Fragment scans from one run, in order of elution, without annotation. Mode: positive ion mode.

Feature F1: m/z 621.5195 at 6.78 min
59.0635 59
231.0717 32
556.2660 173
621.5177 999

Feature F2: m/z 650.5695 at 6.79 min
88.1131 173
429.3698 43
437.2776 22
650.5724 999

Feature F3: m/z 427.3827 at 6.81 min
165.0883 714
323.0299 999

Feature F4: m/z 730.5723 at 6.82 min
184.0721 233
307.2572 22
338.2843 11
339.2793 11
730.5694 999

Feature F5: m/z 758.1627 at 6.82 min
86.0989 41
184.0724 999
740.6177 73
755.5242 49

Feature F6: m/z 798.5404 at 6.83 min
149.0215 33
162.9555 16
184.0752 26
261.1418 7
279.1530 8
391.2843 114
577.5100 7
615.4870 14
738.4663 12
739.4197 5
739.4650 153
755.4902 14
782.5513 14
782.5933 7
798.5359 999

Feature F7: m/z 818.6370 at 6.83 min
184.0724 164
633.5791 92
759.5149 11
759.5396 14
760.5803 999

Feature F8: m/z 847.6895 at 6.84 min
184.0723 111
760.5799 999
847.7004 41

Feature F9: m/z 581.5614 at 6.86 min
125.1267 96
219.1021 95
237.1092 33
247.1699 101
282.2791 180
294.1695 74
314.2747 152
325.3098 116
518.4647 999
546.4522 452
563.5451 204
564.4820 153
573.5352 154

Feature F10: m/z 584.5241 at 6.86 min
194.1014 21
313.2659 78
507.3336 199
567.4721 140
584.5224 999

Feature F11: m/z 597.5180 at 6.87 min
59.0643 172
264.2748 49
535.5213 105
597.5153 999

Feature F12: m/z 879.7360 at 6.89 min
184.0749 7
577.4901 17
578.5284 17
579.5099 6
580.5246 12
580.5552 23
605.5490 36
780.5659 20
792.5642 11
792.5861 195
794.5052 20
794.5558 7
794.6334 61
819.4443 35
821.6396 35
879.7384 999

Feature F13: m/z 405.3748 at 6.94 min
125.0591 10
127.0427 14
139.0765 64
149.0228 60
149.0334 13
153.0974 11
181.1214 31
195.0680 13
195.1370 13
209.1514 47
263.1526 15
276.1634 15
280.1262 20
319.1965 16
321.2759 16
322.2094 16
322.2272 19
335.2942 17
363.2307 23
387.2548 12
405.3721 999

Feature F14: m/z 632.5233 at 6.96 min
135.1215 11
145.1065 17
163.1460 24
187.1534 26
243.2139 29
261.2186 78
263.2401 31
301.2510 33
311.2611 58
313.2394 33
317.2502 25
319.2608 34
335.2607 314
337.2753 373
339.2863 89
574.5115 39
597.4836 370
597.5240 23
615.4944 738
632.5182 999

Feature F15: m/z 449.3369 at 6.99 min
59.0634 487
407.3857 26
449.3382 999

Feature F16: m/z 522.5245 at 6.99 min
67.0544 7
84.0843 7
132.1383 195
165.0904 10
184.0736 11
256.2598 160
266.2866 334
284.3024 41
341.0237 15
504.5109 299
522.5265 999

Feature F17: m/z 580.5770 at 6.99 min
57.0756 43
59.0635 113
83.0875 41
95.0855 66
153.0553 42
161.0952 29
191.1021 47
195.1022 111
209.1229 98
254.2547 90
293.1736 169
447.3793 72
493.2627 101
517.4562 999
563.4683 709

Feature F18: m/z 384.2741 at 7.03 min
57.0750 238
73.0291 111
88.1150 122
121.0606 143
165.0912 140
209.1147 94
227.1206 246
227.1323 129
255.1258 999
323.9860 195

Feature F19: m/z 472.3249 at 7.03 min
73.0300 31
147.0774 29
177.1044 65
315.1754 83
427.3050 176
472.3236 999

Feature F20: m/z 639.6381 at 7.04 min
88.1134 374
252.2673 15
264.2697 69
282.2795 14
516.5094 25
534.5225 226
552.5303 104
565.4399 6
639.6373 999

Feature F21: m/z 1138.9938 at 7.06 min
534.5291 20
573.5342 24
574.5143 999
575.5043 21
575.5497 31
585.4542 11
587.4601 349
587.5468 230
587.5687 85
1126.0530 95
1139.0004 531

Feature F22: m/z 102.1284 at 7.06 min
57.0729 9
58.0679 9
59.9005 6
60.0475 283
60.0841 263
102.1298 999

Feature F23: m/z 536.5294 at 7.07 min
83.0711 6
252.2666 14
253.2672 11
253.2773 19
254.2735 14
264.2678 247
265.2697 454
266.2736 194
270.2802 10
271.2742 11
272.2845 12
282.2804 37
283.2794 56
284.2868 37
506.5204 20
516.5074 8
518.5205 60
518.5459 11
536.5300 999

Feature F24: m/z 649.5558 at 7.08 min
59.0618 68
309.2708 46
632.5754 44
649.5599 999

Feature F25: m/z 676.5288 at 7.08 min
313.2739 475
575.5206 527
616.1395 61
616.1730 999

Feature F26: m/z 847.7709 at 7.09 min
184.0758 96
264.2693 10
295.1534 17
334.2404 24
529.4894 15
529.9832 15
534.5236 101
535.5132 45
535.9951 15
547.4697 53
562.4835 23
563.0108 15
571.5067 174
572.0013 222
572.4994 46
574.4955 54
602.5397 16
662.5877 25
662.6321 33
760.5837 200
765.5104 9
789.6033 36
847.7666 999

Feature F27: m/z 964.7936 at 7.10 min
413.2646 210
574.5162 999
617.5165 16
688.5487 19
689.0311 24
870.7365 22
871.7274 13
875.7442 15
964.7936 620

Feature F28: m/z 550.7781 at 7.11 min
264.2668 468
534.5259 333
534.5396 999

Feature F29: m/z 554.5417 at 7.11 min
252.2693 23
253.2708 29
254.2752 18
264.2684 232
265.2723 399
266.2749 209
282.2792 27
283.2818 50
284.2866 36
506.5193 34
518.5187 99
534.5246 34
535.5287 22
536.5308 999
554.5414 247

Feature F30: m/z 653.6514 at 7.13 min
60.0834 15
100.1200 11
101.1091 31
102.1287 494
264.2675 329
265.2716 248
266.2724 62
282.2780 46
283.2807 49
284.2679 15
334.2433 32
504.5005 8
506.5054 38
516.5044 58
517.5095 51
518.5146 86
534.5229 407
534.8154 8
535.5254 322
536.5299 782
552.5338 208
553.5414 142
554.5363 190
566.3507 17
653.6479 999

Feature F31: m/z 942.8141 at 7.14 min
264.2678 94
282.2826 14
516.5166 55
534.5211 999
552.5355 545
605.5499 16
667.5335 10
925.7243 16
942.8120 54

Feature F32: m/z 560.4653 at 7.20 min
123.1210 33
133.0881 31
170.1306 66
277.2100 29
285.2539 28
286.2428 42
287.2478 49
292.0006 89
299.2548 23
313.2763 51
314.2754 70
403.2448 27
420.4094 27
421.3910 48
448.1168 21
486.4431 58
487.4357 338
487.4647 15
515.3516 26
515.4204 15
525.4764 182
543.3970 40
543.4841 69
558.6903 23
560.4729 999

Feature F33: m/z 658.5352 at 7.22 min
95.0898 16
117.0659 9
121.0996 9
129.0710 6
135.0804 6
171.1117 7
175.1461 19
203.1767 32
213.1683 16
259.2426 15
269.2230 64
281.0194 9
283.0175 39
287.2350 80
310.0542 33
311.0480 41
311.2598 14
313.2639 24
337.2737 466
339.2943 187
359.2567 11
361.2691 78
361.2910 25
385.2762 21
387.2874 11
430.3825 11
523.4739 43
581.3433 26
593.3622 33
593.3756 86
623.4100 47
623.5021 124
641.4343 14
641.5066 188
641.5477 25
658.5339 999

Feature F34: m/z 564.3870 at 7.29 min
151.0749 462
165.0838 19
177.0849 48
177.0943 29
191.1072 151
205.1225 202
219.1379 43
415.3559 999
416.3604 163
473.4046 106
529.4672 302
547.4742 51
564.3899 957

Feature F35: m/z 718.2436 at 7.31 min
184.0742 999
185.0772 26
339.2792 53
577.5292 92
579.5384 138
579.5637 46
599.5027 23

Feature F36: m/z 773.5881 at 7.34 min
125.0004 30
184.0732 621
185.0754 102
429.3791 35
492.3477 185
601.5117 116
605.5554 25
632.5849 68
725.5129 126
730.4349 18
755.6399 28
762.6027 999
763.6110 151

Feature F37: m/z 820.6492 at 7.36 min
184.0726 138
762.5989 999
820.6426 275

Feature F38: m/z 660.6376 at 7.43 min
121.1002 16
133.1010 16
161.1318 22
255.2360 17
263.2300 14
269.2281 26
271.2418 43
287.2391 42
289.2495 40
294.2281 16
308.2936 121
311.2592 57
311.2962 25
313.2770 88
314.2783 98
315.2718 31
315.2867 14
335.2579 47
337.2742 343
339.2898 151
353.3522 95
361.2690 56
363.2899 290
365.3072 35
386.2798 19
387.2892 48
389.3017 38
437.3624 29
531.4109 16
533.4135 18
551.4851 18
559.4330 19
595.3881 19
625.5135 426
643.5265 676
660.6410 999

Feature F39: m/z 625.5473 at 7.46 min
59.0652 115
88.1118 24
155.1471 42
183.1707 52
184.1750 23
246.2289 39
263.2338 107
264.2458 68
298.2838 19
327.2591 283
328.2557 339
353.2692 20
354.2680 53
380.2883 107
381.3133 76
382.3178 82
407.3085 155
407.3253 211
408.3201 769
410.3403 147
436.3319 23
436.3545 76
464.3818 108
491.3962 87
491.4160 19
492.4073 130
519.4447 166
520.4439 999
548.4719 105

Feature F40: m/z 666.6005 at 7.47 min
59.0632 540
60.0674 74
60.0825 83
83.0920 131
88.1123 179
100.1140 999
163.1141 92
219.1685 212
245.0924 224
294.1954 82
301.1558 187
322.2071 257
546.4195 168
553.3342 225
606.4438 412
610.3777 236

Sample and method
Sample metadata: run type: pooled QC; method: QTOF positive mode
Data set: Metabolomics Workbench ST000777 - GNPS - Metabolic Adaptations to Chronic and Acute Exercise in Overweight Adults (ATX-Study) preliminary data
Keywords: Metabolomics Workbench, ST000777, MS analysis
